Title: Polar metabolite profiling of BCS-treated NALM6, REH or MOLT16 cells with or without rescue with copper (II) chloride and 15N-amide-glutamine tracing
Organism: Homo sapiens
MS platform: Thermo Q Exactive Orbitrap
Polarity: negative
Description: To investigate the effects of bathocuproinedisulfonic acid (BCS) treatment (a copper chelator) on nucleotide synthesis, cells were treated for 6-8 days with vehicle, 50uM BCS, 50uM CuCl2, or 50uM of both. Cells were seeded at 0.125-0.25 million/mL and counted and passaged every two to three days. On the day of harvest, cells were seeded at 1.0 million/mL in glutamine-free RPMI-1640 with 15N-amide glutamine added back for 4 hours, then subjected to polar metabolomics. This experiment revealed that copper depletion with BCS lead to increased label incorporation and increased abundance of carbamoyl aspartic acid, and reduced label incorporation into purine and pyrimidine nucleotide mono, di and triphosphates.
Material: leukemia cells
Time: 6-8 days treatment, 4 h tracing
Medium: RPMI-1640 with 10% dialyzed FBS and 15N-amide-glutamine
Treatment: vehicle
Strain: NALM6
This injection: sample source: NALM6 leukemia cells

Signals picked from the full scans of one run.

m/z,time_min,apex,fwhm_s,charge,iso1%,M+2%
365.036,11.75,3.7e5,21,-,-,-
744.086,11.75,2.5e5,27,-,-,-
135.073,11.75,2.2e5,9,-,-,-
393.049,11.75,2.2e5,21,-,-,-
440.999,11.75,2.1e5,12,1,26,-
450.090,11.75,1.8e5,19,-,-,-
461.017,11.75,1.5e5,10,-,-,-
381.079,11.75,1.5e5,13,-,-,-
424.043,11.77,2.4e6,12,-,-,-
285.026,11.77,2.1e5,12,-,-,-
439.035,11.77,9.3e5,12,-,-,-
312.008,11.77,6.3e5,33,-,-,-
367.051,11.77,3.3e5,11,-,-,-
348.058,11.77,2.7e5,20,1,29,-
168.982,11.77,2.5e5,12,-,-,-
148.035,11.77,2.3e5,24,-,-,-
671.056,11.77,1.9e5,12,1,13,-
197.997,11.77,1.5e5,15,-,-,-
407.048,11.77,1.4e5,14,-,-,-
353.054,11.79,1.4e5,12,-,-,-
313.005,11.80,2.4e6,33,1,8,4
267.036,11.80,1.0e6,13,1,10,-
417.053,11.80,6.4e5,12,-,-,-
362.085,11.80,4.0e5,13,1,13,-
395.025,11.80,3.0e5,16,-,-,-
453.090,11.80,2.9e5,21,1,20,18
405.048,11.80,2.7e5,15,-,-,-
155.002,11.80,2.6e5,6,-,-,-
140.982,11.80,2.5e5,12,-,-,-
397.044,11.80,1.4e5,15,-,-,-
409.100,11.82,7.3e5,21,1,24,-
578.961,11.82,2.8e5,22,1,33,18
87.009,11.82,1.8e6,27,-,-,-
100.989,11.82,1.6e6,15,-,-,-
406.044,11.82,8.5e5,20,-,-,-
443.014,11.82,4.8e5,10,-,-,-
426.071,11.82,4.0e5,21,-,-,-
71.014,11.82,2.4e5,59,-,-,-
408.060,11.82,2.3e5,18,1,19,-
279.036,11.82,1.9e5,16,1,7,-
126.021,11.82,1.9e5,58,-,-,-
193.036,11.82,1.7e5,21,-,-,-
485.060,11.82,1.7e5,10,1,9,-
232.011,11.82,1.5e5,19,-,-,-
440.038,11.82,1.4e5,13,-,-,-
611.146,11.84,3.9e5,15,1,29,-
673.071,11.84,2.5e5,12,1,20,-
449.037,11.84,1.5e5,12,-,-,-
383.065,11.84,1.4e5,12,1,34,-
441.051,11.85,1.9e6,12,1,15,4
424.055,11.85,1.4e6,19,-,-,-
397.062,11.85,1.8e5,21,-,-,-
443.027,11.85,1.5e5,16,-,-,-
419.069,11.87,2.0e5,10,-,-,-
242.032,11.87,6.2e5,15,1,10,-
423.058,11.87,4.0e5,19,-,-,-
340.983,11.87,3.2e5,12,-,-,-
308.073,11.87,2.7e5,3,-,-,-
457.025,11.87,1.9e5,12,-,-,-
165.051,11.87,1.7e5,15,-,-,-
336.058,11.90,7.1e5,16,1,17,-
165.035,11.90,4.5e5,10,-,-,-
617.154,11.90,4.5e5,15,1,22,-
305.063,11.90,3.7e5,12,-,-,-
197.978,11.90,1.4e5,15,-,-,-
324.058,11.90,1.3e5,16,-,-,-
204.016,11.90,1.3e5,7,-,-,-
304.996,11.92,1.2e6,10,1,8,-
304.000,11.92,2.7e5,10,-,-,-
99.009,11.92,6.3e5,202,-,-,-
263.022,11.92,4.8e5,9,1,8,-
322.972,11.92,4.6e5,10,1,10,-
235.028,11.92,4.4e5,18,-,-,-
233.012,11.92,3.2e5,12,-,-,-
588.076,11.92,3.0e5,12,-,-,-
245.012,11.92,2.8e5,9,-,-,-
277.018,11.92,2.4e5,15,-,-,-
418.960,11.92,2.2e5,12,-,-,-
161.028,11.92,2.2e5,12,-,-,-
365.055,11.92,1.6e5,17,1,32,-
93.035,11.92,1.6e5,465,-,-,-
322.984,11.92,1.4e5,12,-,-,-
338.967,11.92,1.3e5,13,-,-,-
306.016,11.95,1.7e6,10,-,-,-
321.008,11.95,5.7e5,14,1,15,14
377.013,11.95,5.0e5,9,1,10,-
201.053,11.95,4.4e5,17,-,-,-
591.068,11.95,3.0e5,13,-,-,-
319.985,11.95,1.9e5,15,-,-,-
269.015,11.95,1.6e5,24,-,-,-
410.991,11.95,1.5e5,7,-,-,-
112.989,11.95,1.5e5,5,-,-,-
223.011,11.95,1.4e5,6,-,-,-
298.917,11.97,1.3e6,10,-,-,-
148.956,11.97,1.5e6,11,-,-,-
364.053,11.97,9.1e5,15,-,-,-
166.976,11.97,8.4e5,12,-,-,-
128.970,11.97,4.0e5,14,-,-,-
132.997,11.97,4.0e5,14,-,-,-
88.986,11.97,3.7e5,11,-,-,-
88.966,11.97,3.1e5,11,-,-,-
215.057,11.97,2.3e5,17,-,-,-
290.948,11.97,2.3e5,11,1,8,-
186.966,11.97,2.2e5,12,-,-,-
273.007,11.97,2.0e5,14,-,-,-
114.021,11.97,1.8e5,102,-,-,-
221.939,11.97,1.7e5,9,-,-,-
234.026,11.97,1.4e5,12,-,-,-
154.949,11.97,1.3e5,17,-,-,-
320.991,11.99,2.0e5,11,-,-,-
289.002,11.99,1.9e5,14,-,-,-
296.026,12.00,7.1e5,18,-,-,-
202.943,12.00,3.0e5,14,-,-,-
204.981,12.00,2.7e5,9,-,-,-
380.544,12.00,2.3e5,11,-,-,-
292.068,12.00,2.0e5,17,-,-,-
221.944,12.00,1.8e5,12,-,-,-
222.937,12.00,1.7e5,9,-,-,-
259.008,12.00,1.5e5,12,-,-,-
210.973,12.02,7.6e5,14,-,-,-
278.016,12.02,7.3e5,15,1,9,-
110.972,12.02,4.2e5,17,-,-,-
89.010,12.02,2.5e5,17,-,-,-
304.013,12.02,2.4e5,14,-,-,-
209.977,12.02,1.7e5,15,-,-,-
366.928,12.02,1.4e5,12,-,-,-
288.950,12.04,7.9e5,14,-,-,-
335.063,12.05,1.0e6,74,-,-,-
200.967,12.05,5.3e5,14,-,-,-
287.954,12.05,2.1e5,12,-,-,-
432.986,12.05,1.6e5,12,-,-,-
312.943,12.05,1.4e5,10,-,-,-
247.058,12.07,2.9e5,11,-,-,-
270.940,12.07,2.1e5,12,-,-,-
309.047,12.07,1.9e5,18,-,-,-
203.021,12.07,1.6e5,14,-,-,-
265.021,12.10,4.9e5,12,-,-,-
261.073,12.10,4.3e5,12,-,-,-
113.026,12.10,1.9e5,53,-,-,-
275.018,12.12,4.1e5,14,-,-,-
270.992,12.12,1.6e5,20,-,-,-
595.924,12.12,2.9e5,11,1,30,21
390.982,12.15,4.6e5,46,-,-,-
320.063,12.15,1.8e5,25,-,-,-
235.010,12.17,7.5e5,14,-,-,-
304.983,12.17,3.7e5,11,-,-,-
118.944,12.17,2.2e5,14,-,-,-
98.956,12.17,1.8e5,12,-,-,-
216.910,12.17,1.7e5,9,-,-,-
138.972,12.17,1.6e5,12,-,-,-
504.931,12.19,8.2e5,15,-,-,-
507.926,12.19,4.2e5,15,-,-,-
442.018,12.19,2.2e5,16,-,-,-
409.044,12.20,1.2e6,21,1,13,5
194.929,12.20,4.9e5,9,-,-,-
445.009,12.20,3.6e5,16,-,-,-
408.048,12.20,3.1e5,18,-,-,-
302.967,12.20,2.0e5,9,-,-,-
306.999,12.20,1.8e5,10,-,-,-
272.042,12.20,1.4e5,15,-,-,-
402.996,12.22,4.3e5,15,-,-,-
252.461,12.22,2.0e6,15,2,27,-
403.993,12.22,1.5e6,15,1,9,3
251.963,12.22,6.7e5,15,-,-,-
78.959,12.22,5.1e5,27,-,-,-
392.904,12.22,4.0e5,17,1,20,-
231.016,12.22,3.6e5,12,-,-,-
253.459,12.22,3.3e5,14,-,-,-
494.944,12.22,2.1e5,11,2,43,-
112.990,12.22,1.7e5,12,-,-,-
285.988,12.22,1.6e5,9,-,-,-
112.019,12.22,1.4e5,18,-,-,-
440.050,12.24,2.0e5,11,-,-,-
142.016,12.25,2.9e5,18,-,-,-
158.927,12.25,1.9e5,24,-,-,-
174.042,12.25,1.8e5,14,-,-,-
177.005,12.25,1.4e5,26,-,-,-
351.038,12.27,1.9e5,15,1,18,-
186.006,12.27,5.3e5,18,-,-,-
391.033,12.27,4.2e5,24,-,-,-
365.037,12.29,2.7e5,17,-,-,-
407.028,12.29,2.3e5,21,1,15,-
305.063,12.29,1.4e5,14,1,9,-
124.018,12.30,1.1e6,17,-,-,-
290.968,12.30,6.0e5,14,1,7,-
318.047,12.30,2.5e5,18,-,-,-
438.034,12.30,1.8e5,15,-,-,-
316.032,12.30,1.7e5,14,1,9,-
191.028,12.30,1.4e5,18,-,-,-
216.016,12.32,1.8e6,21,1,8,-
123.011,12.32,6.4e5,17,-,-,-
125.026,12.32,6.3e5,17,-,-,-
111.010,12.35,2.4e6,33,-,-,-
294.994,12.35,5.4e5,21,1,8,-
415.957,12.35,5.3e5,15,-,-,-
372.972,12.35,2.2e5,23,1,16,-
173.010,12.37,1.1e6,18,-,-,-
244.047,12.37,4.1e5,13,1,12,-
212.990,12.37,3.4e5,14,-,-,-
168.992,12.37,2.5e5,24,-,-,-
262.057,12.37,1.4e5,19,-,-,-
293.998,12.37,1.4e5,19,-,-,-
257.982,12.40,1.0e6,3,1,14,18
306.986,12.40,9.8e5,3,1,11,9
423.023,12.40,7.1e5,3,1,14,-
112.990,12.40,1.9e5,15,-,-,-
422.027,12.40,1.6e5,5,-,-,-
604.071,12.40,1.6e5,12,1,27,-
112.014,12.40,1.4e5,36,-,-,-
259.023,12.40,1.3e5,18,-,-,-
163.026,12.42,2.4e6,15,-,-,-
85.030,12.42,3.2e5,83,-,-,-
607.063,12.42,3.0e5,14,1,21,-
360.972,12.42,2.2e5,24,-,-,-
310.989,12.45,5.1e5,16,-,-,-
333.047,12.45,1.8e5,33,-,-,-
309.993,12.45,1.7e5,11,-,-,-
197.912,12.47,1.4e5,11,-,-,-
252.468,12.50,6.4e5,17,2,25,-
388.967,12.50,2.3e5,15,-,-,-
504.946,12.50,2.0e5,17,-,-,-
421.064,12.52,3.1e5,17,-,-,-
404.006,12.52,2.6e5,15,-,-,-
198.061,12.52,1.6e5,24,-,-,-
182.965,12.52,1.6e5,59,-,-,-
106.997,12.55,1.4e6,9,-,-,-
505.942,12.55,4.4e5,16,1,25,14
251.470,12.55,3.3e5,15,-,-,-
151.995,12.55,2.4e5,14,-,-,-
201.042,12.55,1.9e5,15,-,-,-
369.000,12.55,1.7e5,15,-,-,-
483.973,12.57,2.1e6,15,1,12,4
482.976,12.57,1.1e6,15,-,-,-
449.058,12.57,1.8e5,15,1,31,-
481.978,12.57,1.3e6,17,-,-,-
251.969,12.57,3.4e5,17,-,-,-
503.946,12.57,1.8e5,15,-,-,-
199.009,12.57,1.5e5,35,-,-,-
336.067,12.57,1.5e5,51,-,-,-
382.064,12.59,3.4e5,14,-,-,-
337.042,12.59,3.3e5,27,-,-,-
363.039,12.60,7.1e5,18,-,-,-
274.058,12.60,1.8e5,17,-,-,-
402.012,12.60,1.7e5,16,-,-,-
380.053,12.62,6.4e5,12,-,-,-
247.010,12.62,5.0e5,14,1,9,-
81.046,12.62,1.5e5,97,-,-,-
381.049,12.65,2.5e6,14,1,12,2
135.032,12.65,1.6e6,20,-,-,-
87.009,12.65,6.5e5,6,-,-,-
140.037,12.65,2.6e5,17,-,-,-
166.016,12.65,2.6e5,18,-,-,-
184.027,12.65,2.5e5,17,-,-,-
360.058,12.65,2.5e5,12,1,17,-
458.903,12.65,2.2e5,29,-,-,-
286.069,12.65,2.2e5,12,-,-,-
305.076,12.65,1.9e5,11,-,-,-
198.061,12.67,8.9e5,6,-,-,-
96.970,12.67,6.2e5,168,-,-,-
154.049,12.67,2.6e5,8,-,-,-
330.048,12.67,2.4e5,11,1,21,-
362.043,12.67,1.9e5,21,-,-,-
246.026,12.67,1.4e5,16,-,-,-
452.106,12.67,1.3e5,12,-,-,-
197.995,12.70,1.5e6,18,-,-,-
304.079,12.70,7.8e5,12,1,9,-
154.986,12.70,4.0e5,9,-,-,-
115.078,12.70,2.7e5,466,-,-,-
359.026,12.70,2.3e5,17,-,-,-
229.977,12.70,1.6e5,15,-,-,-
94.993,12.70,1.5e5,41,-,-,-
351.058,12.70,1.5e5,18,-,-,-
197.978,12.72,2.0e6,17,-,-,-
151.995,12.72,1.1e6,11,-,-,-
219.969,12.72,1.0e6,20,-,-,-
418.964,12.72,7.4e5,13,1,17,11
108.001,12.72,5.5e5,12,-,-,-
153.991,12.72,2.9e5,8,-,-,-
153.947,12.72,2.9e5,11,-,-,-
123.988,12.72,2.0e5,18,-,-,-
291.037,12.72,1.8e5,15,-,-,-
82.996,12.72,1.6e5,11,-,-,-
108.005,12.75,1.5e6,12,1,9,-
136.996,12.75,1.1e6,17,-,-,-
168.985,12.75,1.0e6,15,-,-,-
138.988,12.75,8.9e5,18,-,-,-
319.031,12.75,6.3e5,17,-,-,-
87.009,12.75,6.0e5,14,-,-,-
125.008,12.75,2.9e5,15,-,-,-
164.019,12.75,2.5e5,14,-,-,-
167.990,12.75,2.4e5,12,-,-,-
339.057,12.75,1.9e5,18,1,7,-
126.988,12.75,1.8e5,12,-,-,-
96.004,12.75,1.6e5,12,-,-,-
639.940,12.75,1.5e5,8,-,-,-
440.945,12.75,1.5e5,12,-,-,-
94.996,12.75,1.4e5,17,-,-,-
155.978,12.75,1.4e5,12,-,-,-
177.032,12.75,1.4e5,17,-,-,-
177.042,12.75,1.3e5,29,-,-,-
124.996,12.78,9.8e5,18,-,-,-
135.988,12.78,9.2e5,20,-,-,-
98.490,12.78,7.3e5,20,-,-,-
107.993,12.78,6.2e5,17,-,-,-
108.994,12.78,3.8e5,18,-,-,-
154.004,12.78,3.7e5,17,-,-,-
153.948,12.78,2.7e5,9,-,-,-
259.962,12.78,2.4e5,17,-,-,-
422.088,12.78,2.2e5,11,-,-,-
390.069,12.78,2.0e5,14,1,31,-
124.988,12.78,1.8e5,17,-,-,-
73.030,12.78,1.6e5,60,-,-,-
395.084,12.78,1.4e5,5,-,-,-
331.079,12.78,1.4e5,11,-,-,-
372.058,12.80,1.5e5,13,-,-,-
198.063,12.80,9.6e5,14,-,-,-
123.996,12.80,3.2e5,15,-,-,-
96.978,12.80,3.0e5,466,-,-,-
139.995,12.80,2.8e5,20,-,-,-
111.996,12.80,2.3e5,14,-,-,-
128.999,12.80,1.8e5,87,-,-,-
287.042,12.80,1.8e5,13,1,5,-
197.964,12.80,1.4e5,6,-,-,-
461.058,12.82,8.9e5,15,1,34,-
213.983,12.83,2.4e6,20,1,12,6
198.000,12.83,4.8e5,17,-,-,-
349.042,12.83,2.7e5,15,-,-,-
154.049,12.83,2.6e5,9,-,-,-
166.056,12.83,2.5e5,420,-,-,-
200.995,12.83,1.8e5,18,-,-,-
129.057,12.83,1.7e5,462,-,-,-
233.031,12.83,1.5e5,9,-,-,-
256.237,12.83,1.5e5,62,-,-,-
235.943,12.83,1.4e5,17,-,-,-
378.049,12.85,3.4e5,18,-,-,-
251.042,12.85,2.5e5,12,-,-,-
226.019,12.85,2.5e5,29,-,-,-
259.046,12.85,2.0e5,9,-,-,-
131.000,12.85,1.8e5,57,-,-,-
182.965,12.85,1.7e5,152,-,-,-
236.998,12.85,1.5e5,23,-,-,-
168.014,12.85,1.5e5,32,-,-,-
407.028,12.88,1.9e5,3,-,-,-
201.041,12.88,1.5e5,17,-,-,-
113.026,12.88,1.5e5,94,-,-,-
257.982,12.90,1.4e6,4,1,13,20
306.986,12.90,1.3e6,4,1,12,9
364.991,12.90,2.3e5,6,1,38,7
337.960,12.90,3.0e5,9,1,5,-
116.001,12.90,1.9e5,44,-,-,-
129.032,12.90,1.7e5,376,-,-,-
213.080,12.90,1.6e5,371,-,-,-
214.018,12.90,1.6e5,14,-,-,-
286.920,12.90,1.3e5,69,-,-,-
135.032,12.95,1.1e6,15,-,-,-
304.032,12.95,1.4e5,11,-,-,-
238.968,12.98,1.6e5,17,-,-,-
154.005,12.98,1.4e5,8,-,-,-
281.249,13.00,1.6e5,5,-,-,-
134.995,13.00,2.7e5,23,-,-,-
427.054,13.05,7.1e5,27,1,14,-
256.956,13.05,1.3e6,20,1,7,-
117.988,13.05,9.2e5,12,-,-,-
172.027,13.05,4.7e5,44,-,-,-
426.058,13.05,2.0e5,27,-,-,-
116.980,13.05,1.8e5,12,-,-,-
221.031,13.05,1.3e5,14,-,-,-
138.967,13.10,5.2e5,24,-,-,-
118.989,13.10,2.8e5,27,-,-,-
116.989,13.10,1.9e5,21,-,-,-
116.988,13.10,1.8e5,11,-,-,-
276.984,13.10,1.6e5,12,1,6,-
337.042,13.13,8.4e5,17,1,15,-
87.009,13.13,6.6e5,60,-,-,-
116.981,13.18,1.7e5,15,-,-,-
579.029,13.20,1.4e5,13,-,-,-
524.976,13.20,2.4e6,16,1,12,5
521.985,13.20,1.2e6,17,1,13,21
543.953,13.20,5.0e5,17,1,26,32
141.021,13.20,4.4e5,21,-,-,-
271.473,13.20,2.4e5,17,2,25,-
388.946,13.20,1.9e5,64,-,-,-
178.959,13.20,1.8e5,30,-,-,-
78.959,13.20,1.8e5,31,-,-,-
116.989,13.20,1.5e5,14,-,-,-
272.969,13.22,4.1e5,16,2,28,-
580.026,13.22,1.9e5,12,1,18,-
445.009,13.22,1.8e5,17,-,-,-
546.944,13.23,8.7e5,17,1,25,17
135.032,13.28,1.0e6,11,-,-,-
409.044,13.28,2.9e5,27,-,-,-
219.016,13.31,5.6e5,17,1,8,-
312.037,13.31,2.0e5,17,1,17,-
345.058,13.33,4.9e5,14,1,14,5
315.995,13.33,1.6e5,17,1,17,-
349.042,13.38,4.8e5,17,1,15,2
289.021,13.38,1.8e5,15,1,12,-
231.016,13.41,2.3e5,15,-,-,-
257.982,13.45,4.5e5,5,1,11,16
423.024,13.45,1.7e5,3,-,-,-
